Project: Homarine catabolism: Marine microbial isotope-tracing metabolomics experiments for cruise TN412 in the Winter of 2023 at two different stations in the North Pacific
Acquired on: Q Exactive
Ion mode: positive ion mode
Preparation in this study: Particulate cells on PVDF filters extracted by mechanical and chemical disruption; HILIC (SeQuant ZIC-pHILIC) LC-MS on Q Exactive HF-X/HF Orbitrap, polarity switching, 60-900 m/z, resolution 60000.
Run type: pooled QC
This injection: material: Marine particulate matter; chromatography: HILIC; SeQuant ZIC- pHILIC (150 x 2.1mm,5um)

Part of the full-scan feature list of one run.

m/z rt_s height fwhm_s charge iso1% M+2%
247.130 401 1.7e5 4 - - -
233.115 401 1.7e5 8 - - -
189.114 401 1.6e5 5 - - -
173.082 401 1.6e5 4 - - -
129.066 401 1.5e5 6 - - -
231.135 401 1.4e5 6 - - -
187.098 401 1.4e5 6 - - -
223.119 401 1.3e5 6 - - -
174.078 401 1.2e5 6 - - -
199.119 401 1.2e5 5 - - -
219.124 401 1.2e5 8 - - -
246.135 401 1.1e5 6 - - -
162.103 401 1.1e5 7 - - -
100.087 401 1.1e5 6 - - -
244.119 401 1.1e5 6 - - -
224.114 401 1.1e5 5 - - -
191.104 401 1.1e5 6 - - -
238.130 401 1.0e5 6 - - -
150.078 401 1.0e5 6 - - -
243.135 401 9.9e4 7 - - -
182.129 401 9.9e4 8 - - -
71.061 401 9.7e4 8 - - -
248.114 401 9.5e4 7 - - -
206.140 401 9.0e4 5 - - -
230.104 401 8.9e4 8 - - -
120.056 401 8.8e4 8 - - -
218.139 401 8.8e4 24 - - -
204.088 401 8.6e4 7 - - -
245.151 401 8.0e4 5 - - -
258.147 401 8.0e4 7 - - -
225.135 401 7.9e4 6 - - -
159.088 401 7.9e4 6 - - -
215.104 401 7.7e4 8 - - -
221.104 401 7.6e4 6 - - -
222.099 401 7.6e4 6 - - -
262.142 401 7.2e4 5 - - -
201.114 401 6.8e4 4 - - -
263.162 401 6.6e4 7 - - -
190.098 401 6.2e4 6 - - -
265.141 401 6.1e4 7 - - -
